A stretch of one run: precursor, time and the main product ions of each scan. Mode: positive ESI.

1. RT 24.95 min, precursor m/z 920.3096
mz: 147.0656 149.0448 207.0324 209.0116 221.0843 225.0429 239.0949 281.0510 295.1029 299.0616 355.0698 369.1215
RelativeIntensity: 21.2 33.9 33.6 4.4 100.0 47.3 19.4 44.0 18.1 18.6 10.7 5.4

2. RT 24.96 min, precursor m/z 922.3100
mz: 147.0656 149.0448 207.0323 208.0323 209.0282 221.0842 222.0845 223.0806 225.0428 226.0434 227.0388 239.0950 240.0955 281.0509 282.0512 283.0480 295.1026 296.1044 297.0995 299.0616 300.0620 355.0703
RelativeIntensity: 24.0 34.7 31.9 5.5 6.2 100.0 19.7 17.4 47.5 10.4 7.3 16.6 4.4 36.9 12.2 11.8 16.1 5.2 4.6 16.0 4.7 7.5

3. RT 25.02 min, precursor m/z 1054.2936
mz: 147.0653 149.0444 207.0322 221.0841 225.0430 239.0939 266.9974 270.2232 281.0506 285.0089 299.0618 324.9868 326.9653 341.0175 344.9762 355.0698 359.0280 400.9817 415.0369 429.0905 558.9281 679.6511
RelativeIntensity: 29.2 41.5 26.7 94.6 40.4 17.1 22.5 5.6 97.1 21.8 39.8 7.7 13.9 74.6 9.0 100.0 40.9 16.9 26.9 12.8 6.0 4.6

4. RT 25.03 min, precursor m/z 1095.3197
mz: 786.8577 1060.7462 1075.9838 1076.6708 1078.6110 1084.7205 1086.4724
RelativeIntensity: 23.6 82.2 34.1 89.2 58.2 15.7 100.0

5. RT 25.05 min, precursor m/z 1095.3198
mz: 589.4268 750.6045 817.6318 963.6339 1034.6610 1050.0897 1054.6886 1059.6781 1072.6210 1075.7823 1078.0514 1089.4789
RelativeIntensity: 12.1 34.6 40.3 23.5 38.6 23.2 25.9 81.5 16.2 100.0 75.3 26.6

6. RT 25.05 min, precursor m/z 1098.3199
mz: 1039.8109 1044.8357 1050.2174 1060.7158 1061.7766 1075.2822 1075.9517 1077.6603
RelativeIntensity: 26.3 11.0 13.6 96.2 54.0 16.6 100.0 9.0

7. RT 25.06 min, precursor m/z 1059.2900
mz: 267.1070 281.0288 282.0829 283.0254 284.0399 341.0169 343.0423 355.0247 356.0213 357.0216 358.0644 359.0903 429.1127 430.0911 431.1025 432.1127 503.1917 504.1198 505.0729 506.1046 507.1517 1042.2230
RelativeIntensity: 14.6 35.1 24.8 35.6 18.6 14.2 17.2 66.7 62.5 100.0 58.0 21.7 22.8 26.7 42.6 32.4 14.2 20.8 42.3 32.8 16.1 42.8

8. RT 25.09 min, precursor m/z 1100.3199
mz: 731.4166 732.4172 872.3665 896.8940 938.2032 1011.1498 1038.3142 1040.8521 1041.9556 1043.1576 1052.5292 1060.2758 1070.6890 1075.0653 1076.2141 1078.1031 1080.7736 1085.6123 1086.6453 1088.6263 1092.9525
RelativeIntensity: 54.5 39.7 34.9 21.2 30.7 9.8 16.7 39.6 22.0 40.3 22.2 33.1 15.5 48.3 100.0 26.5 25.2 61.9 16.9 51.2 30.5

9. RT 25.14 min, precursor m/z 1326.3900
mz: 163.0608 192.8508 207.0685 208.0691 223.0617 237.0791 238.0797 239.0755 240.0761 241.1519 324.1609 329.6939 431.4881 594.2396 619.1995 742.7864 799.3939 881.1249 951.6537 1183.2162 1299.6699 1308.9814
RelativeIntensity: 7.3 5.3 7.0 6.0 7.0 100.0 37.2 30.0 5.8 4.7 5.2 5.1 5.0 5.5 4.9 4.7 5.5 5.7 5.3 5.5 5.4 6.4

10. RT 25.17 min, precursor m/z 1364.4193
mz: 281.1201 919.5066 1113.2889 1148.0248 1261.0310 1277.4310 1280.3694 1302.0399 1303.1304 1305.6744 1308.0264 1312.2306 1314.0576 1321.2377 1329.4034 1334.2812 1348.3892 1349.2271
RelativeIntensity: 18.8 43.2 49.1 24.7 25.1 78.8 31.0 30.4 51.6 62.4 52.2 8.1 23.7 100.0 30.7 13.4 22.1 50.2

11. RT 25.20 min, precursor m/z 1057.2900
mz: 252.9153 266.9401 269.1271 281.0423 282.0364 299.1172 300.0901 340.9779 341.9822 355.1777 356.0474 357.0526 358.0554 417.1774 429.0410 430.2244 431.1362 432.0606 503.1514 504.0844 505.0506 1040.2269
RelativeIntensity: 11.0 20.4 17.1 27.9 28.5 9.0 8.9 14.3 27.1 100.0 93.0 82.5 20.4 9.6 32.8 37.7 25.0 15.2 25.1 19.6 33.9 43.4

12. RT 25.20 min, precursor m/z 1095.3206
mz: 614.5547 761.7073 787.5866 918.8002 939.8098 963.9214 969.6313 980.3128 987.3864 1037.9652 1039.1758 1046.6189 1053.8988 1070.6235 1072.5775 1075.7938 1076.8458 1077.6973 1078.8313 1079.8986 1081.4673 1083.6204
RelativeIntensity: 15.4 10.6 11.1 8.1 27.7 15.9 10.9 13.7 8.9 23.6 7.9 12.7 14.8 25.5 14.1 22.7 41.6 83.6 100.0 11.4 27.4 9.9

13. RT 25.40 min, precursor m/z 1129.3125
mz: 147.0653 149.0446 207.0324 221.0842 222.0841 225.0427 239.0944 266.9985 281.0511 282.0514 285.0096 299.0613 326.9678 341.0169 342.0172 355.0697 356.0705 359.0273 360.0276 400.9872 415.0369 416.0347
RelativeIntensity: 30.9 51.8 31.6 97.1 18.9 39.4 18.4 24.5 100.0 32.0 32.5 28.1 16.1 88.8 33.8 75.2 32.6 34.0 15.1 18.0 20.5 14.9

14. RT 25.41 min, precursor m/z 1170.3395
mz: 347.3369 587.5790 871.6302 985.2632 1012.1804 1080.9108 1114.8040 1130.8022 1131.8069 1142.8898 1148.6622 1153.1802 1157.4440 1159.4987
RelativeIntensity: 37.3 31.5 33.3 100.0 71.7 66.0 20.5 63.7 15.9 85.5 29.5 29.1 21.2 49.1

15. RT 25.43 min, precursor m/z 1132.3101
mz: 267.0211 281.0785 282.0571 283.0709 325.0525 341.0782 342.0917 343.0385 355.0966 356.0509 357.0228 357.9951 429.0439 430.0653 431.1053 432.0453 433.0676 503.1605 504.1051 505.0920 1114.7815 1115.3950
RelativeIntensity: 14.4 25.9 16.4 20.1 13.4 34.4 18.8 23.2 100.0 52.1 53.1 21.8 67.3 64.8 88.3 30.4 23.4 21.8 21.8 18.3 13.4 35.0

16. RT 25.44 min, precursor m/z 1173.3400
mz: 732.6812 920.5774 1058.9933 1100.9711 1115.6924 1119.9951 1128.1200 1131.6270 1133.6016 1136.9662 1139.4894 1141.2926 1145.7815 1147.6183 1149.6581 1162.3263
RelativeIntensity: 15.7 60.4 35.1 68.5 21.5 41.1 41.7 21.3 82.4 100.0 32.7 79.2 39.9 59.8 96.3 15.4

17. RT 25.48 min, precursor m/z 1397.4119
mz: 207.0683 223.0635 225.0469 237.0791 238.0796 239.0765 281.0510
RelativeIntensity: 10.1 10.8 4.3 100.0 19.5 9.6 4.4

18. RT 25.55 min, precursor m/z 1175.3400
mz: 433.3979 531.6442 585.7628 595.6024 633.5516 807.6204 861.9033 922.4711 946.9673 1030.7159 1057.4583 1087.1478 1089.0583 1091.3281 1097.0542 1116.0582 1120.9097 1142.7064 1146.9147 1148.7411 1156.8732 1161.7579
RelativeIntensity: 10.3 9.7 15.6 15.7 16.7 8.7 8.6 15.4 8.0 9.1 9.7 100.0 18.4 7.2 7.8 10.2 8.3 48.0 12.5 8.1 56.8 9.1

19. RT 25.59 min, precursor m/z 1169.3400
mz: 519.3817 725.0695 900.7953 1052.5485 1058.7551 1111.1792 1113.9521 1114.7520 1121.4865 1125.0641 1129.4915 1134.6248 1138.5880 1139.6324 1144.8485 1149.4028 1151.9459 1153.2988 1156.8315
RelativeIntensity: 4.8 14.3 6.6 27.0 28.4 14.6 100.0 25.5 13.8 8.4 20.9 38.9 12.5 7.0 14.3 8.6 30.1 11.4 22.1

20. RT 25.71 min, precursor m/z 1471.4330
mz: 1200.4082 1201.3098 1421.7039 1422.5879 1423.3425
RelativeIntensity: 4.5 10.8 13.3 57.3 100.0

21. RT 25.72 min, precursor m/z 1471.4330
mz: 207.0687 221.0837 223.0636 237.0791 238.0798 311.0974
RelativeIntensity: 11.4 4.3 11.5 100.0 15.0 5.0

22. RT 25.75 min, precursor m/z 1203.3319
mz: 147.0656 149.0446 207.0317 221.0839 222.0845 225.0427 239.0949 266.9982 281.0510 282.0503 285.0096 299.0610 326.9651 341.0171 342.0170 355.0693 356.0700 359.0285 360.0282 400.9851 415.0356 416.0344
RelativeIntensity: 36.0 50.3 26.8 92.0 19.7 43.7 18.5 33.7 100.0 24.1 26.8 39.6 12.9 76.7 31.8 61.4 27.4 37.5 14.7 16.4 25.4 10.9

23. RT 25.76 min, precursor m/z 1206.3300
mz: 147.0654 149.0447 207.0325 221.0842 222.0844 223.0810 225.0427 266.9987 281.0507 282.0512 283.0479 285.0094 299.0615 300.0624 301.0574 341.0175 342.0184 343.0164 355.0694 356.0702 357.0669 359.0282
RelativeIntensity: 42.7 75.3 35.4 100.0 38.7 32.6 56.7 26.7 93.5 44.4 54.1 22.9 37.3 22.8 22.8 70.4 43.7 53.6 49.2 29.6 39.1 31.2

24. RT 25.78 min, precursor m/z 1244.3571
mz: 1196.4822 1206.8704 1220.5889 1225.6470 1227.0377 1229.5491 1237.4368
RelativeIntensity: 8.5 12.4 9.8 100.0 9.2 14.5 5.5

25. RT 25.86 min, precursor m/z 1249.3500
mz: 767.1133 769.2052 999.0388 1020.8643 1025.9509 1127.3734 1128.5817 1159.9646 1160.8853 1172.3861 1190.8766 1191.8190 1200.6421 1202.6300 1207.8126 1208.6748 1209.8243 1211.4500 1216.1371 1230.9235 1232.1012 1238.5565
RelativeIntensity: 47.3 34.6 31.2 27.5 30.1 34.4 16.5 28.7 22.9 31.7 37.3 41.0 22.4 47.2 25.2 22.9 47.4 69.3 20.9 48.0 100.0 25.8

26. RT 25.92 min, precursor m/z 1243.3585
mz: 731.4567 895.6290 965.5106 1005.7105 1019.7371 1094.9531 1170.1365 1170.7468 1182.1381 1184.5413 1185.8729 1187.3066 1201.9398 1205.1898 1206.5132 1209.0728 1212.7638 1213.7115 1224.3876 1225.8984 1226.8739 1241.6722
RelativeIntensity: 9.3 22.1 16.6 14.5 23.6 8.4 6.1 11.0 5.8 15.4 7.2 16.8 15.4 14.2 7.3 4.7 9.8 12.3 18.0 100.0 75.7 11.9

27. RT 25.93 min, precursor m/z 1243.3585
mz: 443.1668 522.3017 1110.9656 1111.8760 1183.1840 1197.4178 1207.5283 1211.1691 1213.1310 1215.8512 1224.9797 1225.9702
RelativeIntensity: 5.7 4.2 5.3 7.8 4.1 5.9 12.8 6.2 9.6 11.1 100.0 95.3

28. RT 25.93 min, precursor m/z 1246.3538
mz: 548.5992 723.4055 752.7997 1015.9865 1085.1119 1121.8225 1122.8008 1186.9675 1191.6992 1195.6423 1199.3962 1200.9264 1205.5614 1206.7992 1208.0724 1209.9143 1213.8329 1216.3063 1225.7256 1228.9441 1230.4657 1236.3900
RelativeIntensity: 12.2 17.7 18.3 10.5 34.2 61.3 10.9 32.6 17.5 24.8 8.0 34.6 28.6 17.0 100.0 59.0 40.6 52.9 40.1 74.8 19.1 22.1

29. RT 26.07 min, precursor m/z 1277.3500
mz: 147.0655 149.0448 207.0322 221.0842 222.0848 225.0430 239.0958 266.9982 281.0508 282.0517 285.0097 299.0615 300.0604 326.9662 341.0164 342.0172 344.9769 355.0692 356.0699 359.0275 400.9864 415.0354
RelativeIntensity: 31.2 52.3 33.8 100.0 15.2 49.1 14.3 27.4 88.1 28.6 28.4 39.2 14.1 12.2 62.7 16.2 13.6 57.7 26.4 27.0 17.1 16.8

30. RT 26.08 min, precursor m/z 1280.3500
mz: 280.9810 281.9805 283.0713 324.9949 340.9790 341.9810 342.9462 355.0388 356.0264 357.0424 358.1133 359.0013 429.0399 430.0262 431.0811 432.0158 433.0762 503.0508 504.0986 505.0628 506.1567 1263.2257
RelativeIntensity: 56.7 23.7 26.9 19.7 33.1 24.2 35.5 100.0 79.3 87.1 32.3 20.3 73.2 81.2 98.5 31.8 16.0 38.7 44.3 56.1 26.3 43.0

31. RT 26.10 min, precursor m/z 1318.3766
mz: 1008.2149 1136.8070 1262.7285 1271.1669 1277.4648 1290.7188 1292.4808 1300.9674 1305.4242 1308.8008
RelativeIntensity: 62.8 22.1 58.9 38.5 100.0 57.4 69.6 18.3 26.5 91.0

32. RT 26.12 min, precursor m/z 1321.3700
mz: 355.9124 1069.8085 1260.2222 1273.4836 1280.0538 1283.1414 1289.3668 1290.0853 1302.3754 1303.8934 1314.8649
RelativeIntensity: 26.4 23.7 23.5 27.8 68.1 8.0 14.1 23.8 42.2 100.0 14.6

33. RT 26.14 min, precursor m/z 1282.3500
mz: 281.1403 282.9691 284.0196 326.1034 326.9953 341.0536 343.0623 354.9930 356.0583 357.0263 358.0828 359.0156 429.0625 430.1177 431.0384 432.0966 433.1084 504.2119 505.0569 506.0955 507.1409 1265.1810
RelativeIntensity: 30.1 36.9 12.2 12.2 14.5 36.7 33.7 73.1 47.5 100.0 36.3 30.1 42.9 44.7 63.5 44.3 32.2 24.8 28.6 34.5 31.1 40.8

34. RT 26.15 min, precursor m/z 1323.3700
mz: 988.9395 1072.9684 1163.0197 1261.1201 1262.8378 1263.8081 1264.9397 1268.9963 1273.3452 1276.5875 1277.6548 1279.1810 1280.5781 1281.5527 1286.8083 1288.2815 1291.5657 1295.6761 1301.9790 1304.0486 1305.2076 1319.3915
RelativeIntensity: 36.0 55.2 42.6 27.3 62.3 77.5 58.8 75.0 100.0 44.0 26.1 31.2 41.9 35.2 30.8 22.4 28.6 53.7 25.1 47.1 65.1 45.9

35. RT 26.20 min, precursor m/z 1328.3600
mz: 1014.9948 1076.9470 1099.4440 1165.0479 1178.6124 1207.1935 1220.9619 1229.1606 1239.9033 1240.7488 1243.0211 1251.9349 1268.3798 1277.1422 1278.2114 1280.6877 1290.7827 1292.6913 1294.9789 1309.8359 1310.9617 1315.1515
RelativeIntensity: 28.1 17.3 46.2 28.7 16.8 21.6 17.5 20.7 19.5 30.0 16.2 16.9 81.7 21.7 20.0 44.5 28.3 29.6 25.6 97.4 100.0 17.4

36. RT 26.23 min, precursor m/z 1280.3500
mz: 281.1255 282.2136 283.1013 326.9890 340.9825 343.1432 344.0565 355.0379 356.1393 357.0612 358.1296 429.1006 430.1143 431.0847 432.1876 503.2005 504.2462 505.2551 506.2515 577.7675 1261.9882 1263.1688
RelativeIntensity: 60.4 31.2 32.6 28.2 35.2 32.0 17.6 100.0 67.4 81.1 17.8 83.1 36.8 84.9 33.3 48.5 33.6 53.6 21.2 17.6 18.9 57.8

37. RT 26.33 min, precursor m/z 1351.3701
mz: 147.0656 149.0449 207.0323 221.0843 222.0847 225.0431 239.0948 266.9991 281.0510 282.0514 285.0096 299.0619 326.9648 341.0177 342.0182 343.0175 355.0699 356.0701 357.0672 359.0286 400.9846 415.0374
RelativeIntensity: 40.0 60.6 38.6 99.7 16.6 58.2 18.7 35.7 100.0 26.3 27.6 44.5 17.0 77.0 21.7 14.1 58.0 18.4 14.9 31.3 18.0 18.7

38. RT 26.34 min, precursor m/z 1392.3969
mz: 489.4799 769.3333 955.5547 1030.9308 1111.7473 1175.4189 1215.7722 1248.0442 1283.9186 1298.4313 1316.3005 1328.3549 1329.8878 1335.4387 1339.1309 1352.5308 1356.0859 1357.5820 1362.4603 1374.0231 1374.9398 1375.9362
RelativeIntensity: 19.1 14.9 47.1 30.1 23.2 25.2 22.4 31.6 43.4 24.7 16.6 42.9 22.5 72.8 33.2 95.3 41.7 47.5 12.2 63.9 100.0 42.9

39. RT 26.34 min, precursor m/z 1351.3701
mz: 147.0654 149.0447 207.0322 221.0841 222.0847 225.0428 239.0947 266.9991 281.0507 282.0517 285.0090 299.0616 326.9663 341.0176 342.0184 344.9762 355.0700 356.0709 359.0281 400.9843 401.9854 415.0367
RelativeIntensity: 31.8 61.2 28.1 100.0 15.9 55.1 16.6 32.4 95.3 24.7 31.6 38.7 17.5 78.8 26.8 11.6 58.6 20.4 33.9 20.1 10.5 20.6

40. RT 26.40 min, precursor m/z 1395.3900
mz: 809.4388 838.5031 1033.4720 1108.0197 1144.6350 1310.3029 1325.3846 1332.0934 1334.2916 1341.4358 1353.0371 1355.1001 1364.6168 1378.2188 1380.3225
RelativeIntensity: 33.9 100.0 50.7 22.1 18.1 75.0 64.2 96.6 91.9 34.0 39.4 24.8 30.3 53.5 23.0

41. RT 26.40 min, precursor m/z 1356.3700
mz: 280.9532 283.0731 326.9875 341.0742 341.9728 342.9771 355.0046 356.0176 357.0390 358.0591 359.0531 428.9977 430.0571 431.0208 432.0880 433.0776 504.1848 505.1613 506.1326 507.1027 1338.2849 1339.2867
RelativeIntensity: 26.8 22.4 21.5 29.2 37.3 42.6 65.6 61.0 90.9 45.5 20.2 67.6 64.7 100.0 55.5 32.9 36.6 31.3 29.6 26.1 19.0 29.1

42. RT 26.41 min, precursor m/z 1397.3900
mz: 429.2492 724.7595 831.6179 1039.9331 1070.8611 1144.7791 1168.5056 1173.6299 1295.0641 1309.1372 1330.5944 1337.7788 1338.5408 1339.1586 1346.0302 1348.2345 1353.9724 1362.3009 1368.5391 1379.1383 1379.9752 1394.9174
RelativeIntensity: 15.0 18.4 12.5 11.2 13.2 100.0 21.9 13.7 14.6 26.4 37.6 14.3 11.5 25.0 17.9 32.6 12.2 34.4 14.3 60.3 55.4 16.8

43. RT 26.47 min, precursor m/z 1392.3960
mz: 1069.5557 1123.8490 1319.7682 1324.1564 1329.1873 1338.3047 1340.6998 1345.7380 1354.5127 1356.9103 1359.2379 1367.4288 1376.0470 1376.9590
RelativeIntensity: 19.8 49.9 24.2 36.9 24.7 33.3 37.3 70.4 35.5 21.4 19.5 38.9 49.6 100.0

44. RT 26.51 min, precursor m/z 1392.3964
mz: 661.1056 813.6593 858.5470 1130.9801 1150.9541 1303.6377 1324.4379 1325.8130 1327.8040 1332.4692 1333.3611 1334.7756 1341.2178 1358.1108 1361.3091 1367.4281 1369.1559 1375.0676 1375.9202 1376.9038 1381.4957 1387.6350
RelativeIntensity: 10.9 14.2 47.1 46.4 100.0 17.3 53.2 11.1 23.2 13.3 34.1 31.7 20.6 21.4 50.4 40.6 18.9 20.4 21.9 86.9 16.0 55.5

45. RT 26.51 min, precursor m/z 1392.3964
mz: 448.3417 745.9589 973.0050 1031.3629 1084.9934 1140.8643 1297.1144 1303.0388 1303.9203 1306.8829 1331.0869 1333.3606 1335.2278 1336.3094 1342.0553 1346.3390 1346.9792 1357.4677 1361.5829 1371.7919 1373.7986 1375.3374
RelativeIntensity: 8.7 19.4 16.4 10.4 20.8 15.3 13.5 17.0 35.9 11.3 22.6 43.9 18.4 24.1 25.8 14.5 18.4 12.7 13.1 12.1 100.0 42.9

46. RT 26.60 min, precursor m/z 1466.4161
mz: 582.5963 791.7673 839.5953 866.5966 1226.4031 1357.7999 1382.0575 1400.1361 1401.2269 1403.6812 1407.3690 1408.3197 1416.0311 1417.8503 1431.6202 1433.4994 1434.3702 1448.2727 1449.1855 1449.9901 1452.1373 1459.3937
RelativeIntensity: 41.4 30.3 33.5 29.7 35.5 56.3 29.0 40.9 30.2 43.9 74.7 28.5 43.9 100.0 34.2 39.7 37.3 61.0 95.4 56.9 30.4 46.5

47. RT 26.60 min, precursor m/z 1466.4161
mz: 815.6857 839.6467 859.6180 925.9125 1076.1267 1099.8547 1118.0518 1124.6162 1166.3977 1178.0040 1317.0941 1406.5049 1422.4124 1424.4757 1429.2719 1431.1481 1435.7449 1445.2343 1447.0984 1448.9446 1450.3820 1459.3030
RelativeIntensity: 55.1 73.3 34.7 44.7 39.9 73.0 41.2 54.4 34.2 60.7 56.9 38.6 37.6 40.0 34.3 58.0 34.2 35.3 100.0 73.4 88.8 56.8

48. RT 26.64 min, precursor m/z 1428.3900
mz: 324.9857 326.0374 326.9941 341.0005 341.9998 343.0117 355.0327 356.0515 357.0622 358.0966 359.0280 415.0696 417.1127 429.0818 430.1502 431.0620 432.1115 503.0850 504.0944 505.1404 506.1847 1411.2825
RelativeIntensity: 16.6 11.7 23.0 50.7 25.5 30.5 100.0 48.1 50.0 16.3 11.8 10.3 10.4 99.8 79.8 95.8 24.4 40.1 37.7 43.7 10.7 11.4

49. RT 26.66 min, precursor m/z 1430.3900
mz: 324.9250 328.9663 341.0055 343.1184 344.1108 355.1173 356.0377 357.0571 358.0458 359.0722 360.1775 429.1127 430.1914 431.1197 432.0983 433.1295 503.0319 504.1991 505.1360 507.1808 1413.2538 1430.4094
RelativeIntensity: 2.0 2.2 4.9 6.8 3.0 7.3 6.9 6.4 5.4 2.6 2.1 8.3 8.3 12.8 7.8 5.3 3.9 3.1 4.9 2.8 2.1 100.0

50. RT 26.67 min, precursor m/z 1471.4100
mz: 871.6077 1321.6987 1339.1968 1355.1207 1385.9481 1394.0712 1401.1251 1411.3838 1417.2937 1422.7678 1429.4055 1430.6285 1435.4895 1450.0504 1453.4817
RelativeIntensity: 43.6 26.9 29.4 41.0 15.1 100.0 21.2 35.6 38.5 11.7 9.1 42.4 76.5 33.4 16.6

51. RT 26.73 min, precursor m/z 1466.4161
mz: 866.7527 1148.4773 1398.6118 1403.8490 1409.0730 1411.2574 1412.0143 1414.1099 1426.2729 1433.3618 1435.7410 1449.7166 1452.4094
RelativeIntensity: 48.8 100.0 51.8 28.0 44.8 26.8 32.4 21.5 40.5 40.7 31.4 88.6 32.3

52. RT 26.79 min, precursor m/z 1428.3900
mz: 325.0026 327.0644 340.9899 342.0129 342.9469 355.0491 356.0394 357.0798 358.0658 415.0918 429.0596 430.1208 431.1483 432.1066 503.2067 504.1490 505.1871 506.1140 1394.0664 1409.2910 1410.2749 1411.1047
RelativeIntensity: 19.0 22.9 67.3 22.9 37.3 88.4 38.1 54.2 19.1 16.3 100.0 82.0 96.0 48.0 51.3 34.9 49.9 17.1 19.8 46.2 21.0 34.5

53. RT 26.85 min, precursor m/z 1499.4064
mz: 147.0656 149.0446 207.0323 221.0841 222.0844 225.0432 239.0965 266.9994 281.0509 282.0527 283.0472 285.0094 299.0610 300.0634 326.9642 341.0175 342.0201 344.9774 355.0698 359.0278 400.9810 415.0379
RelativeIntensity: 29.4 52.7 33.4 100.0 11.0 55.2 13.8 28.1 93.3 18.3 12.4 27.6 32.3 15.3 13.9 64.0 14.1 10.8 45.2 28.5 19.4 17.2

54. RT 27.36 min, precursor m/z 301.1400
mz: 133.1770 146.1778 149.1335 209.1713 217.2759 240.2283 241.0768 242.1187 245.2941 255.3090 256.0989 283.3133 284.1268
RelativeIntensity: 6.1 7.8 4.0 18.2 6.1 100.0 14.0 10.1 19.3 5.0 4.4 34.2 17.6

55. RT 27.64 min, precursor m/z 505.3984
mz: 221.0453 253.0094 269.0532 281.0681 281.9802 283.0061 284.1008 300.9676 341.0800 343.0406 407.4126 416.0455 417.1300 418.1107 445.4568 447.2914 449.2324 469.2182 487.3951 488.3255 496.7311 497.4118
RelativeIntensity: 8.6 76.6 22.2 59.1 35.7 100.0 11.2 13.3 9.5 15.0 8.7 11.4 46.5 12.9 13.7 29.9 9.5 11.3 35.8 59.0 19.0 18.9

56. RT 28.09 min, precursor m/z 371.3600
mz: 135.0835 136.0731 147.1339 148.1122 149.1127 161.1301 162.1138 190.1033 204.1748 216.1508 230.1721 234.2027 243.2074 244.1754 245.2026 258.2132 259.2458 260.1873 261.2186 274.2039 288.2845 289.2452
RelativeIntensity: 39.2 40.1 39.3 35.2 38.1 32.7 47.6 43.7 40.2 40.0 31.8 45.3 42.8 100.0 50.7 58.3 54.1 55.3 39.8 45.1 58.6 40.4

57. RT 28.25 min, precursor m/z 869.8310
mz: 95.0853 251.2379 565.5190 582.5502 584.5652 591.5308
RelativeIntensity: 6.0 6.0 4.2 100.0 36.5 4.2

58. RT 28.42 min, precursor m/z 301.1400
mz: 121.1507 161.1479 163.1469 175.1722 189.1417 191.2435 193.2365 203.1883 205.2432 217.2553 226.9595 230.2027 231.2334 240.2003 241.1301 245.1274 259.2256 283.1988
RelativeIntensity: 6.1 15.4 6.6 14.0 36.9 22.4 4.4 16.9 8.8 11.4 5.6 9.0 11.3 100.0 6.0 26.6 11.3 10.6

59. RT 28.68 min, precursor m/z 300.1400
mz: 136.9974 168.1671 178.1596 199.0194 208.1830 211.2170 231.9557 240.0286 242.1314 245.0219 260.1823 283.2426
RelativeIntensity: 24.8 14.5 15.7 10.8 25.1 35.3 11.1 15.4 28.6 56.5 14.1 100.0

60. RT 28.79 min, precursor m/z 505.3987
mz: 251.0876 253.0820 268.9635 280.9264 297.1340 320.2574 387.2116 404.9662 417.6587 419.8890 420.9782 428.3494 445.2657 446.2291 448.3679 462.1349 463.3113 469.3794 487.3809 488.3373 492.1554 496.9680
RelativeIntensity: 9.4 47.6 10.4 12.5 14.7 15.4 24.1 15.0 14.2 12.3 16.8 10.2 26.0 12.2 10.8 14.6 11.7 11.6 100.0 100.0 10.4 74.6

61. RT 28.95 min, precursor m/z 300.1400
mz: 117.8878 124.1271 169.2205 177.1274 194.2365 200.1435 211.9634 229.2234 230.9042 242.2610 245.0490 254.0763 269.1779 272.2094 282.2169 283.2965
RelativeIntensity: 22.2 8.4 12.9 20.2 4.0 47.0 8.1 17.1 9.0 5.3 58.0 6.7 6.0 10.0 57.5 100.0

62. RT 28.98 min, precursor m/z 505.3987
mz: 123.1269 249.1017 252.8878 268.1496 282.9676 311.2215 331.2640 387.1846 388.1026 389.1660 398.7842 428.2660 445.2537 446.2171 447.2192 447.9239 465.4058 474.5782 475.2397 487.1778 488.3834 497.1409
RelativeIntensity: 11.8 11.8 54.7 16.2 21.6 14.7 15.6 16.3 13.6 31.4 17.3 11.3 57.2 29.1 30.5 11.3 11.8 13.3 10.7 100.0 77.9 62.2

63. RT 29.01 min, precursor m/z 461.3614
mz: 83.0997 85.0917 99.0778 113.1466 141.0299 148.9901 155.0717 167.0257 289.0545 303.1640 307.1534 321.1423 403.1258 443.3675
RelativeIntensity: 8.5 36.8 53.2 8.4 86.1 15.7 68.5 4.5 100.0 84.1 45.9 37.0 4.0 7.0

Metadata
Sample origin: Homo sapiens
Acquired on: LTQ Velos ETD
Study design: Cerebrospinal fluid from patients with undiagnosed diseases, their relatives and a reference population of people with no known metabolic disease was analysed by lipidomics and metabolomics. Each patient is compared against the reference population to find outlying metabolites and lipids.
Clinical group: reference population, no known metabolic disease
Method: LC-MS/MS lipidomics, positive mode
Material: cerebrospinal fluid
Dataset: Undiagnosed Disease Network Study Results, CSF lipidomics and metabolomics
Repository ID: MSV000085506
